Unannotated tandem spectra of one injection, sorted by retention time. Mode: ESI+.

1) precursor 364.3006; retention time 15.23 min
- High [above 33% of base peak]: 364.3010
- Mid [8-33%]: 363.2887 364.3579
- Low [below 8%]: 364.2147 364.3914

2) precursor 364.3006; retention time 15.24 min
- High [above 33% of base peak]: 346.3915 290.2462 282.2515
- Mid [8-33%]: 247.1562 345.3029 248.0745 266.2802 254.3202 347.2842 329.3773 100.1320 238.2174 196.1116 150.1038 289.3254 109.0221 294.3535 177.1383 358.1490 318.3267 210.1819 280.1432
- Low [below 8%]: 204.1670 347.9282 224.2526 253.2374 281.1032 335.1733 252.2214 195.1638 206.1926 218.2571 349.3159 190.2230 146.1563 321.2577

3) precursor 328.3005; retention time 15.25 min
- High [above 33% of base peak]: 328.3010
- Mid [8-33%]: 327.2890 327.3822 328.2076
- Low [below 8%]: 328.1751 328.3739 328.3495 327.3453 328.1119 328.0808 327.1926 328.3321 328.3379

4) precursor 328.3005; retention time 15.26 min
- High [above 33% of base peak]: 311.2837 310.2149 283.1960
- Mid [8-33%]: 215.1351 284.3310 250.9693 292.1397 260.0614 272.1719 88.0773 194.9809 293.1482 114.0662 252.2605 294.1028 112.1498 216.1668 286.2323
- Low [below 8%]: 236.1705 269.1434 203.2288 116.9695 239.2802 134.1609 232.0969 137.1136 267.3152 254.2974 226.2395 185.2139 109.1068 214.2447 197.1986 145.1879 227.2548 173.0116

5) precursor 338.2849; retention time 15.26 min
- High [above 33% of base peak]: 338.2856
- Low [below 8%]: 321.3166 256.2649 303.3058

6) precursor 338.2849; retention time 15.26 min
- High [above 33% of base peak]: 321.3004 303.2786
- Mid [8-33%]: 256.3210 320.2649 254.1326
- Low [below 8%]: 226.2557 282.2956 268.3122 123.1331 198.1114 184.1029 219.1443 156.1765 237.2967 240.2973 167.2092 142.0954 244.2603 83.0941 302.3135 242.0590 125.0353 319.3026 247.2381 97.1124 225.1750 191.1461 293.2192 95.1047 149.1475 212.1517 304.3480 236.2732 165.1569 251.2346 205.2352

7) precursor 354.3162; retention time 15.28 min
- High [above 33% of base peak]: 354.3165
- Low [below 8%]: 103.0751

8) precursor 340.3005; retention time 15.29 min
- High [above 33% of base peak]: 340.3007
- Mid [8-33%]: 339.2887
- Low [below 8%]: 340.2067 340.2406 339.3428 340.3610 339.1960 340.1165 340.3981

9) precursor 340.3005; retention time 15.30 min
- High [above 33% of base peak]: 322.2003 323.2189
- Mid [8-33%]: 265.2816 280.2955 121.1516 256.2274 247.2380 248.1737 304.1609 213.1456 307.1264 214.0907 267.2144 298.2157 308.1674 269.2567 312.3396 241.1859 223.2829 137.1693 163.1971 257.3153 226.2539
- Low [below 8%]: 151.0985 81.0695 295.2181 150.1645 109.0859 240.1774 285.1673 97.1229 139.1555 135.1479 283.1691 140.0724 112.1029

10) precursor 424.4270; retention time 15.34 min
- High [above 33% of base peak]: 301.1761 225.1458
- Mid [8-33%]: 407.3877
- Low [below 8%]: 131.0594 329.3207 303.2749 405.7163 404.8388 382.3321 342.3607 365.2106

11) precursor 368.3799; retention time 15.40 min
- High [above 33% of base peak]: 285.2994 368.3805
- Mid [8-33%]: 284.2961 286.3026

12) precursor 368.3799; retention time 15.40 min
- High [above 33% of base peak]: 286.3383
- Mid [8-33%]: 267.3118
- Low [below 8%]: 266.3314 200.0719 196.2305 140.1644 168.1480 169.2000 152.2000 210.2357

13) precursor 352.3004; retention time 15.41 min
- High [above 33% of base peak]: 334.2862 335.3142 317.2839 310.2426 171.0746
- Mid [8-33%]: 220.2278 270.3351 218.2144 267.1198 173.2069 262.0727 186.1666 226.1430 223.0278 214.2415 311.0070 199.0700 266.1543 219.1746 203.0193 239.1880
- Low [below 8%]: 151.1605 234.1965 296.1159 228.2243 292.2743 337.2787 249.2737 319.3617 211.2595 74.0935 293.2915 254.2564 256.2743 253.2854 306.2609

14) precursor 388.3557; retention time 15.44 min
- High [above 33% of base peak]: 388.3563
- Low [below 8%]: 284.2843

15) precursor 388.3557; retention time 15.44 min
- High [above 33% of base peak]: 371.2229 370.3044
- Mid [8-33%]: 296.3442 264.2629 317.9485 259.1945
- Low [below 8%]: 204.1364 229.0793 261.2056 250.1749 274.3274 293.9717 235.2730 344.3185 100.9982 148.1284 150.1120 278.2622 175.1599 303.2681 356.3677 379.3887 191.2221 310.3751 314.1750 329.2831 326.1079 224.0730 207.1145 134.1790 135.0573 216.7534 194.1722 92.9444 220.0152 95.0200

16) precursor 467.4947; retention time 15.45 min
- High [above 33% of base peak]: 449.2763 355.2161 450.3594 301.1008 237.1782
- Mid [8-33%]: 422.2891 225.0125 385.2201 195.0855 255.2780 219.2116 227.1519 157.1930 302.3342 300.3216 327.3336 163.1170 332.1237 353.3224 170.1666 151.0888 236.1763 381.0976 243.2359 355.9243 435.3361 383.3214 298.2700
- Low [below 8%]: 451.0790 396.2630 452.4273 341.1842 284.2681 214.2235 185.1423 335.3938

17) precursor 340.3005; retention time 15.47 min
- High [above 33% of base peak]: 340.3011
- Mid [8-33%]: 339.2891
- Low [below 8%]: 340.2085 340.3615 340.2701 339.3442 340.2390 339.2027

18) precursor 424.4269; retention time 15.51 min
- High [above 33% of base peak]: 158.0785 301.1542
- Mid [8-33%]: 225.2016 407.4222 329.3003 105.1298
- Low [below 8%]: 131.1266 302.0695 300.3058 190.0453 388.3139 158.9728 308.3321 392.3058 118.1030 147.0306 121.1204 328.2899 297.9120 340.2275

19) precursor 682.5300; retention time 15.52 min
- High [above 33% of base peak]: 184.0740
- Mid [8-33%]: 185.0776 186.0785
- Low [below 8%]: 184.0947 682.5308 104.1073

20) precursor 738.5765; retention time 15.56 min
- High [above 33% of base peak]: 184.0738
- Mid [8-33%]: 185.0768 186.0777
- Low [below 8%]: 105.0699 263.1392 262.2073 556.7540 371.6761 643.3676 363.9914 364.0318 607.2501 179.1777 585.9503 202.1055 199.1545 96.8982

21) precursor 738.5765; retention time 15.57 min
- High [above 33% of base peak]: 183.9374 680.4622 662.4304
- Mid [8-33%]: 720.5191 721.5365 700.5402 704.4466 424.4274 656.7748 597.5468 185.0036 553.5242 514.7924 659.5599 510.3546 255.1445 658.5961 666.1973 374.3919 651.5483
- Low [below 8%]: 611.1787 694.8510 185.9738 486.5399 375.3097 234.8189 607.1793 590.3470 448.3091 633.3704 495.4379 236.0854 356.3185 381.2594 613.6278 341.3861

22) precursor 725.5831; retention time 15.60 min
- High [above 33% of base peak]: 708.4444 602.3323 707.7531 420.3832 667.6737 427.0978 619.9767
- Mid [8-33%]: 419.2908 707.0217 666.5128 638.6599 698.9110 448.3658 601.5977 627.6407 584.5932 228.0989 636.5307 484.3835 503.6074 421.1860 497.4365 489.4412 417.4371 516.5229 496.2416 425.3817 454.7727 300.2345 473.5271 643.6061 654.9218 602.9402 249.2426 506.4835 600.7134

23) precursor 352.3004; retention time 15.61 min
- High [above 33% of base peak]: 352.3008
- Mid [8-33%]: 351.2888
- Low [below 8%]: 352.2175 351.3362 352.3656

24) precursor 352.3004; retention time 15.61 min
- High [above 33% of base peak]: 334.3418 335.4175 232.7716 307.3630 317.3893 220.1724 171.1386
- Mid [8-33%]: 173.0971 172.1892 218.1338 306.3056 226.1713 282.2971 219.2255 278.2716 200.1479 249.8182 310.3859 309.3258 253.2896
- Low [below 8%]: 255.9754 212.2655 296.2322 292.0965 142.1868 318.2220 300.0297 195.2073 235.2424 134.0604 209.2005 237.2622 160.1530 228.2036 115.0488 264.7314

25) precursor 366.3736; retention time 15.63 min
- High [above 33% of base peak]: 366.3744
- Mid [8-33%]: 284.2961

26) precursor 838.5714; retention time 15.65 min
- High [above 33% of base peak]: 581.4430 258.0350
- Mid [8-33%]: 737.4260 359.2180 820.6438 544.4035 821.4709 671.1344 326.9773 603.5684 283.2817 834.6343 780.7349 803.7877 802.7244 341.2770
- Low [below 8%]: 702.4335 281.3448 623.5179 693.5245 223.1275 624.6218 455.1169 227.1181 240.0405 237.1276 731.9318 658.5574 806.6100 579.9846 639.7614 236.0549 779.7010 726.6255 775.1931 753.5997

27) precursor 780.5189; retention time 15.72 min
- High [above 33% of base peak]: 184.0742 102.0553
- Mid [8-33%]: 255.2329 227.2017 581.4957 507.4571 780.5255 185.0780
- Low [below 8%]: 599.5031 506.7207 661.4630 489.4487 302.9455 591.3616 409.3873 138.0952 136.0671 186.0796 183.1877 104.8573

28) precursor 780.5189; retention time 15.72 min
- High [above 33% of base peak]: 581.5621
- Mid [8-33%]: 679.5577 184.0105 507.4244 255.1791 489.4133 599.4719 661.4850 762.6262
- Low [below 8%]: 563.5020 668.4854 227.1858 722.6542 763.5760 326.2876 600.4016 299.2156 508.2610 185.1024 693.4751 465.5428 313.1994 383.3723 494.4298 522.3822 466.3076 535.0135 704.5633 495.3326 324.2803 439.5150 479.4175

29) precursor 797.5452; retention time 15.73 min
- High [above 33% of base peak]: 624.5832
- Mid [8-33%]: 780.6222
- Low [below 8%]: 623.6819 612.6006 739.6922 779.7184 738.7665 311.2471 312.2932 451.2587 294.2228 704.4291 313.3782 408.4661 314.3480 515.4791 710.6671 368.2814 698.1942 680.7304 641.7933 645.5281 452.4421 476.4285 633.1332 625.5876 465.3115 511.4678 737.1613 464.5615 367.4028 407.3953 497.4507

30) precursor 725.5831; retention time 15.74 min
- High [above 33% of base peak]: 184.0740
- Mid [8-33%]: 105.0695 185.0757
- Low [below 8%]: 585.9791 388.4240 545.4550 509.3163 660.8344 260.8937 594.8239 380.0674 248.0014 695.4556

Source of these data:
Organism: Homo sapiens
Instrument: LTQ Orbitrap Velos
Preparation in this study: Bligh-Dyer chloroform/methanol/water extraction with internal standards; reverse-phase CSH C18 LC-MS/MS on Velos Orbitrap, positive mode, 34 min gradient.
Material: cells
Treatment: SARS-CoV-2 infection (USA-WA1/2020)
Strain: HEK293T-ACE2
Dataset: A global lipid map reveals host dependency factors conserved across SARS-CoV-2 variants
